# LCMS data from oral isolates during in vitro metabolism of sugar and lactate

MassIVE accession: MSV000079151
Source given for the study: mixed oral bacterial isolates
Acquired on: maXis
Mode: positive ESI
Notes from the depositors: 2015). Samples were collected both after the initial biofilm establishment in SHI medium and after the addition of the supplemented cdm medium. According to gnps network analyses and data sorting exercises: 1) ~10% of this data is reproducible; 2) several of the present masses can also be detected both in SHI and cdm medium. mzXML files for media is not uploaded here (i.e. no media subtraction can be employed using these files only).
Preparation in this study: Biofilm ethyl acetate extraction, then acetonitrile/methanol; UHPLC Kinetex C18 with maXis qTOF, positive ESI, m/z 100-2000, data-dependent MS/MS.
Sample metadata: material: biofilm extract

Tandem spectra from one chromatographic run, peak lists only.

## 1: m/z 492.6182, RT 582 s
dominant (> 50 %) at m/z 490.9590,482.8333,424.1876,409.6992,365.1351,361.7059,274.1517,188.1004,150.1528,144.0726.

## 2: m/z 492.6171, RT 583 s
dominant (> 50 %) at m/z 490.5338,448.1365,446.9282,424.1792,310.0358,233.1298,225.1319,210.1140,181.0812,167.9924.

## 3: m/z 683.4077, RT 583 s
dominant (> 50 %) at m/z 683.4068,365.1361,341.2044.
minor (≤ 15 %) at m/z 644.0588,589.6375,442.2912,382.2117,366.1348,320.6768,221.1334.

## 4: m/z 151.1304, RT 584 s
dominant (> 50 %) at m/z 135.1043.
intermediate (15–50 %) at m/z 151.1301,134.0961.
minor (≤ 15 %) at m/z 139.0691,136.1077,120.0792,115.0497,107.0701,106.0660,93.0695.

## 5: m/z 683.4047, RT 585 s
dominant (> 50 %) at m/z 683.4028,365.1351,341.2073.
intermediate (15–50 %) at m/z 342.2097.
minor (≤ 15 %) at m/z 659.3421,635.0208,498.2067,366.1329,147.0909,124.0814.

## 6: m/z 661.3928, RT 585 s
dominant (> 50 %) at m/z 661.3928.
intermediate (15–50 %) at m/z 366.1407,365.1347,362.9115,341.2067.
minor (≤ 15 %) at m/z 659.4294,659.0073,618.1879,364.9099,342.2116.

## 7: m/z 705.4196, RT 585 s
dominant (> 50 %) at m/z 705.4210,365.1388.
intermediate (15–50 %) at m/z 703.5728,644.0082,600.4390,408.8896,366.1378,345.1065,199.1261,162.0739.

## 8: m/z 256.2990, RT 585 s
dominant (> 50 %) at m/z 256.2992.
minor (≤ 15 %) at m/z 229.8596,214.9171,197.1121,188.9774,184.9554,174.9871,161.0747,121.9887,105.0498.

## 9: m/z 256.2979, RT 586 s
dominant (> 50 %) at m/z 256.2988.
minor (≤ 15 %) at m/z 240.9954,236.0805,232.9293,231.0983,226.9660,194.9581,188.0238,186.9229,133.0454.

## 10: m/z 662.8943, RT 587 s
dominant (> 50 %) at m/z 364.9128,362.9130.
intermediate (15–50 %) at m/z 661.3906,659.9891,380.9248,365.1330,363.9164.
minor (≤ 15 %) at m/z 662.8964,382.9258,230.9081.

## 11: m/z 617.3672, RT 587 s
dominant (> 50 %) at m/z 617.3644.
intermediate (15–50 %) at m/z 615.1697,614.6450,558.1568,558.0070,557.1576.
minor (≤ 15 %) at m/z 615.3478,328.1649,288.6865,115.0668.

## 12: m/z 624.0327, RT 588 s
dominant (> 50 %) at m/z 622.0294.
intermediate (15–50 %) at m/z 322.9732.
minor (≤ 15 %) at m/z 540.0057,477.9908,455.9859,413.9749,393.9724,331.9529,324.9680,323.9761.

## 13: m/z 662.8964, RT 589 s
dominant (> 50 %) at m/z 364.9106,362.9129.
intermediate (15–50 %) at m/z 662.9055,661.3892,617.3666,390.9178,380.9276,365.9159,359.2157.
minor (≤ 15 %) at m/z 248.9146.

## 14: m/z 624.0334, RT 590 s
dominant (> 50 %) at m/z 622.0287.
minor (≤ 15 %) at m/z 624.0322,558.0129,540.0042,477.9875,475.9935,455.9843,393.9697,351.9603,331.9547.

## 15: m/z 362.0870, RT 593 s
dominant (> 50 %) at m/z 362.0874.
intermediate (15–50 %) at m/z 301.1456,172.1130,156.9944,116.0506.
minor (≤ 15 %) at m/z 299.1576,275.2365,228.0889,174.9371,143.8862.

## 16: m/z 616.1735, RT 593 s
dominant (> 50 %) at m/z 616.1711,558.1694,557.1633.
intermediate (15–50 %) at m/z 614.3885,581.6523,555.2998,529.4666,520.1385,463.7403,442.1782.

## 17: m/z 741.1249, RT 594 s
dominant (> 50 %) at m/z 402.0277,172.1147.
intermediate (15–50 %) at m/z 741.1290,404.0261,403.0365,345.0158,343.0081,270.0251,173.1191,116.0524.

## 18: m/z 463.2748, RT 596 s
dominant (> 50 %) at m/z 463.2755.
intermediate (15–50 %) at m/z 460.7640,313.2611.
minor (≤ 15 %) at m/z 443.1581,440.3347,405.2759,362.0238,258.9661,236.0012,212.9420.

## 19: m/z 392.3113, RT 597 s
dominant (> 50 %) at m/z 392.3127.
intermediate (15–50 %) at m/z 308.9890.
minor (≤ 15 %) at m/z 357.7162,350.0130,334.1589,331.0194,300.9503,292.9052,246.9233,179.9956.

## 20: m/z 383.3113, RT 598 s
dominant (> 50 %) at m/z 383.3117.
minor (≤ 15 %) at m/z 354.1754,351.0325,341.2004,331.2259,331.0339,325.2111,310.7827,305.2578,236.9223.

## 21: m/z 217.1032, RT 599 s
dominant (> 50 %) at m/z 217.1021.
intermediate (15–50 %) at m/z 146.9991,133.9307.
minor (≤ 15 %) at m/z 207.0271,196.0953,195.1304,183.1141,159.0327,141.0357,129.9781.

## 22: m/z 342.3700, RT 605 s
dominant (> 50 %) at m/z 342.3716.
intermediate (15–50 %) at m/z 295.1914.
minor (≤ 15 %) at m/z 303.1880,300.2117,230.2460,228.2330,174.1850,162.8577,116.0509,105.0375.

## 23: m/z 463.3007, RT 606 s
dominant (> 50 %) at m/z 463.3022.
minor (≤ 15 %) at m/z 420.3168,379.8884,349.9927,344.1690,306.6842,221.1126,199.0914,171.0598,111.0421.

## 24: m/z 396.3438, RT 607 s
dominant (> 50 %) at m/z 310.3062.
intermediate (15–50 %) at m/z 321.2526,311.3003,307.9262,277.0224,271.1628,249.1391,107.0850.
minor (≤ 15 %) at m/z 350.1901,220.9292.

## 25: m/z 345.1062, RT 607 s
dominant (> 50 %) at m/z 345.1063.
intermediate (15–50 %) at m/z 156.1374.
minor (≤ 15 %) at m/z 343.3727,343.2216,271.0725,174.8818,169.0231,164.9956,157.1406,135.1172.

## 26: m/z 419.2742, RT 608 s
dominant (> 50 %) at m/z 419.2759.
minor (≤ 15 %) at m/z 398.7595,388.4583,333.1736,293.1776,275.0518,249.1234,230.1221,223.9479,135.0108.

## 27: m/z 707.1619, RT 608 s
dominant (> 50 %) at m/z 707.1588,156.1375.
intermediate (15–50 %) at m/z 704.4189,644.0195,388.2829,387.2355,345.1064,314.9999,184.0704,157.1383.

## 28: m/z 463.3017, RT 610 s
dominant (> 50 %) at m/z 463.3025.
minor (≤ 15 %) at m/z 443.0783,442.0692,377.1945,345.1162,337.1598,218.0717,215.0876,199.0913,127.0344.

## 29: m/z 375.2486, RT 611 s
dominant (> 50 %) at m/z 375.2520.
minor (≤ 15 %) at m/z 337.6567,330.9433,260.0014,253.8797,250.9424,232.0554,193.9452,190.9496,152.0585.

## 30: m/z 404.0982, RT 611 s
dominant (> 50 %) at m/z 402.1535,167.9920.
intermediate (15–50 %) at m/z 346.1164,345.1039,235.1652,217.1562,175.1482,168.9947,133.1041,131.0844.

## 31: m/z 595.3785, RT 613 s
dominant (> 50 %) at m/z 595.3811,270.3146.
intermediate (15–50 %) at m/z 271.3200,156.1370.
minor (≤ 15 %) at m/z 409.9286,379.2371,374.7508,347.1615,331.1714,215.0847.

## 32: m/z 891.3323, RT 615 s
dominant (> 50 %) at m/z 622.0253,270.3134.
intermediate (15–50 %) at m/z 623.0306,271.3175.
minor (≤ 15 %) at m/z 813.7833,661.4443,624.0396,363.0924,258.0189,226.9482.

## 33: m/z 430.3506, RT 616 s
dominant (> 50 %) at m/z 341.3036.
intermediate (15–50 %) at m/z 430.3479,424.1858,408.1858,379.0628,369.3039,342.3038,173.0994.
minor (≤ 15 %) at m/z 407.2190,146.0789.

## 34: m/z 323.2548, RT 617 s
dominant (> 50 %) at m/z 323.2551.
minor (≤ 15 %) at m/z 321.2346,318.7267,303.2539,283.2578,281.1518,261.9079,259.8827,172.1169,163.1652.

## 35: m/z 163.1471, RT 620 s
dominant (> 50 %) at m/z 135.1057.
intermediate (15–50 %) at m/z 149.1204,148.1136,146.0841,145.0751,141.0239,134.0989,128.9861,120.0773,101.9460.

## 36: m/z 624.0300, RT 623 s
dominant (> 50 %) at m/z 622.0285.
minor (≤ 15 %) at m/z 624.0290,558.0145,541.0059,540.0058,477.9865,475.9927,455.9860,413.9762,393.9684.

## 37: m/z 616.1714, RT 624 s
dominant (> 50 %) at m/z 616.1764,557.1622.
intermediate (15–50 %) at m/z 614.1796,558.1691,507.6195,487.0361,450.2414,370.0042,190.0378,166.0891.

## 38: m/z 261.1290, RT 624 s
dominant (> 50 %) at m/z 261.1292.
minor (≤ 15 %) at m/z 259.1038,236.9254,222.1884,219.1021,216.1339,204.0769,151.0369,135.0039,128.8891.

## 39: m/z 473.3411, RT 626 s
dominant (> 50 %) at m/z 473.3440.
minor (≤ 15 %) at m/z 436.3886,377.9051,308.0143,306.0188,284.9152,233.8962,230.9562,200.9615,167.0779.

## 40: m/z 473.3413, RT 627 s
dominant (> 50 %) at m/z 473.3409.
minor (≤ 15 %) at m/z 461.8522,430.0344,400.7372,389.8954,366.8831,366.8526,312.3002,248.9005,193.9868.

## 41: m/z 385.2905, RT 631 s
dominant (> 50 %) at m/z 385.2929.
intermediate (15–50 %) at m/z 327.2349.
minor (≤ 15 %) at m/z 359.2272,342.2453,328.2337,321.0050,162.0208,143.0211,116.0532,107.9705.

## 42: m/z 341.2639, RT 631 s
dominant (> 50 %) at m/z 341.2645.
intermediate (15–50 %) at m/z 339.1885.
minor (≤ 15 %) at m/z 337.1013,331.0992,307.1970,303.2334,302.8800,294.1259,254.2511,228.0559.

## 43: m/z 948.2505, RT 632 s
dominant (> 50 %) at m/z 327.2282.
intermediate (15–50 %) at m/z 644.0059,328.2326.
minor (≤ 15 %) at m/z 946.1630,854.6791,666.5884,560.8809,325.2113,291.1742,250.0606.

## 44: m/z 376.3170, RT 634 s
dominant (> 50 %) at m/z 376.3202.
minor (≤ 15 %) at m/z 366.7039,357.8477,330.8925,308.9853,300.9743,201.9303,172.1102,170.9693,156.1347.

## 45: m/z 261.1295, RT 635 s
dominant (> 50 %) at m/z 261.1309.
minor (≤ 15 %) at m/z 255.0417,253.1509,244.1291,240.2915,207.8728,178.9983,172.1161,116.9725,109.1045.

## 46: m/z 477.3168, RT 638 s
dominant (> 50 %) at m/z 477.3173.
intermediate (15–50 %) at m/z 475.4364,460.1177,173.0733.
minor (≤ 15 %) at m/z 455.8841,412.8635,309.0311,308.0173,306.9495,158.1532.

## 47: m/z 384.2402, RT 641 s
dominant (> 50 %) at m/z 384.2419.
intermediate (15–50 %) at m/z 356.2420,338.2360,327.2315,326.2347,323.2766,308.2238.
minor (≤ 15 %) at m/z 362.2641,344.2509,332.2556.

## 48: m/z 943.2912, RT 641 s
dominant (> 50 %) at m/z 322.2708.
intermediate (15–50 %) at m/z 644.0075,344.2147,343.2207,323.2769.
minor (≤ 15 %) at m/z 646.2391,347.0764,324.2806,282.9603,264.9573.

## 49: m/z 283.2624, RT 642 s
dominant (> 50 %) at m/z 283.2649.
intermediate (15–50 %) at m/z 268.2884,239.9279,146.1031,111.1178.
minor (≤ 15 %) at m/z 265.1972,246.0361,210.0854,200.1725,117.0868.

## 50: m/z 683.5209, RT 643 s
dominant (> 50 %) at m/z 683.5221,356.2461,338.2361.
intermediate (15–50 %) at m/z 637.5157,386.2404,384.2430,357.2517,339.2390.
minor (≤ 15 %) at m/z 385.2449,326.2355.

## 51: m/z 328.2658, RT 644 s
dominant (> 50 %) at m/z 326.2177,311.2927.
intermediate (15–50 %) at m/z 325.2910,292.2483,281.2856,258.0798,196.1801,182.0870,135.1173,133.9746.

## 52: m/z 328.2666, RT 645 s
dominant (> 50 %) at m/z 319.2635,287.0725,285.2833,284.0659,268.2717,267.2589,219.9187,192.8768,161.1024,123.1124.

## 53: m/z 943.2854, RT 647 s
dominant (> 50 %) at m/z 322.2713.
intermediate (15–50 %) at m/z 644.0107,323.2736.
minor (≤ 15 %) at m/z 676.7850,645.0146,344.2161,327.2365,270.9874,222.8949,136.0093.

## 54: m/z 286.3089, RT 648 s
dominant (> 50 %) at m/z 286.3098.
intermediate (15–50 %) at m/z 284.3347.
minor (≤ 15 %) at m/z 269.2221,264.1124,257.1884,227.1431,220.8583,214.9827,172.8926,157.0990.

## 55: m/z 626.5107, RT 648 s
dominant (> 50 %) at m/z 623.0297,329.2433,327.2272.
intermediate (15–50 %) at m/z 624.0342,330.2473,328.2314,325.2126,324.2800,323.2731,322.2691.

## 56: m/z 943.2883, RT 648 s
dominant (> 50 %) at m/z 322.2703.
intermediate (15–50 %) at m/z 323.2752.
minor (≤ 15 %) at m/z 927.7228,644.0054,561.8000,327.2300,322.8796,322.2219,320.1461,158.9650.

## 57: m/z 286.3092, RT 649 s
dominant (> 50 %) at m/z 286.3103.
minor (≤ 15 %) at m/z 284.3318,284.2887,216.9246,204.9564,201.0998,161.1328,148.9043,141.0713,119.0842.

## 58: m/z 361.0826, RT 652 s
dominant (> 50 %) at m/z 172.1147.
intermediate (15–50 %) at m/z 361.0791,332.7234.
minor (≤ 15 %) at m/z 359.1328,322.9798,297.2366,279.1566,213.9713,210.9573,173.1235.

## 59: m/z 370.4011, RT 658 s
dominant (> 50 %) at m/z 370.4054.
intermediate (15–50 %) at m/z 368.3966,327.2336,311.1967,204.9449.
minor (≤ 15 %) at m/z 368.2184,338.9973,329.2438,244.9102,159.1181.

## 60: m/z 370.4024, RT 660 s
dominant (> 50 %) at m/z 370.4035.
intermediate (15–50 %) at m/z 327.2334,247.9374.
minor (≤ 15 %) at m/z 348.9992,339.9976,332.9338,328.2313,294.0471,230.2459,202.2176.

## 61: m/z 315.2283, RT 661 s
dominant (> 50 %) at m/z 315.2279.
intermediate (15–50 %) at m/z 200.1638.
minor (≤ 15 %) at m/z 271.1184,259.1389,249.9125,246.9420,221.0417,218.9547,149.0672,108.9944.

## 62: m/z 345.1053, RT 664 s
dominant (> 50 %) at m/z 345.1051.
intermediate (15–50 %) at m/z 156.1396.
minor (≤ 15 %) at m/z 283.1679,213.0205,173.0811,171.1074,166.0122,163.0738,157.1422,156.9965.

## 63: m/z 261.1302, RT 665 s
dominant (> 50 %) at m/z 261.1306.
minor (≤ 15 %) at m/z 238.1063,222.1825,218.1046,213.9597,203.1439,200.1499,197.1346,186.0290,133.0961.

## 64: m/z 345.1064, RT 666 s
dominant (> 50 %) at m/z 345.1059.
intermediate (15–50 %) at m/z 156.1372.
minor (≤ 15 %) at m/z 343.1298,307.2562,276.0728,210.0766,158.1456,157.2059,157.1412,139.1373.

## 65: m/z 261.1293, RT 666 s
dominant (> 50 %) at m/z 261.1293.
intermediate (15–50 %) at m/z 172.1152.
minor (≤ 15 %) at m/z 259.0877,259.0461,243.9519,222.1765,215.1607,194.0367,170.0987,130.9374.

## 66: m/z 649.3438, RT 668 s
dominant (> 50 %) at m/z 345.1048.
intermediate (15–50 %) at m/z 346.1057,329.2446,156.1352.
minor (≤ 15 %) at m/z 610.9207,435.8110,378.9505,351.2600,327.2252,155.9906.

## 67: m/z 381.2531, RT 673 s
dominant (> 50 %) at m/z 381.2554.
intermediate (15–50 %) at m/z 359.2234.
minor (≤ 15 %) at m/z 379.3343,379.2907,369.1549,356.8210,319.1962,270.2248,267.1648,179.9236.

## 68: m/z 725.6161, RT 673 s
dominant (> 50 %) at m/z 374.3033.
intermediate (15–50 %) at m/z 375.3044.
minor (≤ 15 %) at m/z 723.5901,644.0166,624.2448,582.0223,483.0432,376.3072,352.1596,337.0977.

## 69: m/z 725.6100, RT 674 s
dominant (> 50 %) at m/z 374.3004.
intermediate (15–50 %) at m/z 376.3077,375.3006.
minor (≤ 15 %) at m/z 723.1725,616.1659,445.1588,409.1595,356.9149,309.1744,274.1780.

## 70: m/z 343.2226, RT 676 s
dominant (> 50 %) at m/z 343.2225.
minor (≤ 15 %) at m/z 325.1974,319.2067,303.2332,269.1722,212.9071,163.0728,156.1374,141.0429,105.0335.

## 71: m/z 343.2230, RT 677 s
dominant (> 50 %) at m/z 343.2204.
minor (≤ 15 %) at m/z 341.2428,326.1530,304.2585,287.2313,268.2557,200.0035,166.0122,114.9154,107.9643.

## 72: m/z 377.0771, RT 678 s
dominant (> 50 %) at m/z 377.0785.
intermediate (15–50 %) at m/z 375.3077,374.3059.
minor (≤ 15 %) at m/z 360.2352,359.2500,358.2699,319.2141,308.9577,213.9249,156.1409.

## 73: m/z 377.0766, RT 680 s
dominant (> 50 %) at m/z 377.0776.
intermediate (15–50 %) at m/z 374.2965.
minor (≤ 15 %) at m/z 375.3049,375.2433,336.2802,334.7742,332.1503,331.2151,313.1063,173.0576.

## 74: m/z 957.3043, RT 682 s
dominant (> 50 %) at m/z 336.2865.
intermediate (15–50 %) at m/z 644.0068.
minor (≤ 15 %) at m/z 900.8191,766.2417,724.8273,661.4242,563.6604,341.2439,337.2898,258.8733.

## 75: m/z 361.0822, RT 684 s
dominant (> 50 %) at m/z 172.1144.
intermediate (15–50 %) at m/z 173.1188,116.0527.
minor (≤ 15 %) at m/z 361.0820,359.2118,276.8570,271.2430,229.9954,217.1620,174.1066.

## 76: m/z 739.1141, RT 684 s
dominant (> 50 %) at m/z 739.1149,401.0220,172.1148.
intermediate (15–50 %) at m/z 403.0190,116.0529.
minor (≤ 15 %) at m/z 419.0333,404.0219,402.0275,399.1902,173.1156.

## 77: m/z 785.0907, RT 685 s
dominant (> 50 %) at m/z 172.1165.
intermediate (15–50 %) at m/z 785.0875,525.9326,446.9955,446.0097,444.9967,184.0737,173.1177,116.0509.
minor (≤ 15 %) at m/z 564.0003.

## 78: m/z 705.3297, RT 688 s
dominant (> 50 %) at m/z 367.2382.
intermediate (15–50 %) at m/z 368.2408.
minor (≤ 15 %) at m/z 369.2383,364.0834,363.0806,361.0826,184.0726,173.1161,172.1145,116.0519.

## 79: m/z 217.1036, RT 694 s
dominant (> 50 %) at m/z 217.1048.
intermediate (15–50 %) at m/z 193.0982.
minor (≤ 15 %) at m/z 205.0875,166.0917,165.9737,156.8918,150.0992,140.9981,136.9580,101.0798.

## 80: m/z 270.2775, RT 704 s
dominant (> 50 %) at m/z 270.2780.
minor (≤ 15 %) at m/z 262.1690,251.2390,229.1972,214.2111,187.1463,130.1608,130.1189,102.0888,97.1000.

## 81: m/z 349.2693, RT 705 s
dominant (> 50 %) at m/z 309.2161.
intermediate (15–50 %) at m/z 349.2699,310.2193.
minor (≤ 15 %) at m/z 333.2573,328.2289,327.2290,310.7090,262.8945,248.0817,184.0651.

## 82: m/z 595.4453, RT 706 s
dominant (> 50 %) at m/z 309.2181.
intermediate (15–50 %) at m/z 595.4443,310.2196,309.3319,249.2209,226.1783.
minor (≤ 15 %) at m/z 543.2893,381.3058,305.2397,287.0086.

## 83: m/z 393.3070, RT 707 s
dominant (> 50 %) at m/z 393.3083.
intermediate (15–50 %) at m/z 282.2766.
minor (≤ 15 %) at m/z 391.2763,360.0011,349.0035,227.2162,226.2188,223.0407,166.9829,156.9142.

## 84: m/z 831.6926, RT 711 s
dominant (> 50 %) at m/z 184.0743.
intermediate (15–50 %) at m/z 831.6918,652.5945,412.3178.
minor (≤ 15 %) at m/z 546.7975,439.1246,391.2566,339.2754,200.9955,146.9752.

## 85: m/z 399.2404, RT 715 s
dominant (> 50 %) at m/z 399.2397.
minor (≤ 15 %) at m/z 381.2268,357.2341,339.2183,321.2054,309.2025,305.2107,184.0689,172.1143,169.0492.

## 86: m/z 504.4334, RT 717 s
dominant (> 50 %) at m/z 504.4348,347.2931.
intermediate (15–50 %) at m/z 384.2749,367.2780,366.2656,347.7950,340.7765,336.2538,310.3116.
minor (≤ 15 %) at m/z 354.2639.

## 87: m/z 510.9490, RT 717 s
dominant (> 50 %) at m/z 510.9496.
intermediate (15–50 %) at m/z 384.2762,366.2676,356.2975,347.2927.
minor (≤ 15 %) at m/z 354.2620,347.7957,328.3203,311.3086,310.3106.

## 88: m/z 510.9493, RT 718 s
dominant (> 50 %) at m/z 510.9511.
intermediate (15–50 %) at m/z 384.2771,366.2679,347.7948,347.2949,310.3121.
minor (≤ 15 %) at m/z 385.2776,348.2961,336.2533,328.3198.

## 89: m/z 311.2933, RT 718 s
dominant (> 50 %) at m/z 311.2891.
intermediate (15–50 %) at m/z 309.2223,309.1407,157.0988.
minor (≤ 15 %) at m/z 308.1501,307.2564,296.2939,218.8636.

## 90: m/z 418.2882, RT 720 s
dominant (> 50 %) at m/z 350.3021.
intermediate (15–50 %) at m/z 351.3099.
minor (≤ 15 %) at m/z 395.3098,370.3533,366.2644,362.7589,355.2363,352.3197,349.3009,149.0234.

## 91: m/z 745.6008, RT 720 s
dominant (> 50 %) at m/z 350.3008.
intermediate (15–50 %) at m/z 351.3045.
minor (≤ 15 %) at m/z 677.6328,577.4174,421.3209,418.2848,417.3196,417.2743,415.2703,184.0765.

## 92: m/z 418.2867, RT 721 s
dominant (> 50 %) at m/z 350.3027.
intermediate (15–50 %) at m/z 418.2842,351.3113.
minor (≤ 15 %) at m/z 375.2635,357.2383,352.3119,332.9449,268.1610,250.9362,198.9241.

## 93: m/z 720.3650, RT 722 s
dominant (> 50 %) at m/z 393.0560.
intermediate (15–50 %) at m/z 395.0524,394.0569,350.3028,172.1148,116.0518.
minor (≤ 15 %) at m/z 396.0478,352.3093,351.3029,204.0858.

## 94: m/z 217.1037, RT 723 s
dominant (> 50 %) at m/z 217.1031.
minor (≤ 15 %) at m/z 215.1461,214.9185,205.1017,199.0701,195.1388,186.1259,174.9029,168.1189,146.0043.

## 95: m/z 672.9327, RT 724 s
dominant (> 50 %) at m/z 672.9322,350.3019.
intermediate (15–50 %) at m/z 350.2660,184.0723.
minor (≤ 15 %) at m/z 534.8795,396.9059,349.2710,309.9272,166.1634,136.0047.

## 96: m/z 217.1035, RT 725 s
dominant (> 50 %) at m/z 217.1045.
minor (≤ 15 %) at m/z 205.1444,204.1679,192.9930,189.1389,171.0266,147.0933,143.0805,133.9285,118.0599.

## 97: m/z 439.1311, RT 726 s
dominant (> 50 %) at m/z 201.1957,183.1861.
intermediate (15–50 %) at m/z 401.0305,399.2090,328.3202,284.2651,283.2638,181.9688,162.9544,140.9910.

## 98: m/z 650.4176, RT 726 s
dominant (> 50 %) at m/z 650.4193.
intermediate (15–50 %) at m/z 648.4468,633.6529,632.6241,451.3044,393.9972,350.3041,350.2548,226.2173.
minor (≤ 15 %) at m/z 634.6351.

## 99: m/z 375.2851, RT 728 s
dominant (> 50 %) at m/z 375.2859.
minor (≤ 15 %) at m/z 373.2170,332.1755,330.8312,202.0237,178.0066,172.1138,153.0565,136.9487,116.0596.

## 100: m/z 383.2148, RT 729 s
dominant (> 50 %) at m/z 383.2159,172.1150.
intermediate (15–50 %) at m/z 116.0522.
minor (≤ 15 %) at m/z 342.2106,271.2373,268.1709,174.1102,173.1172,156.1408,118.0482.
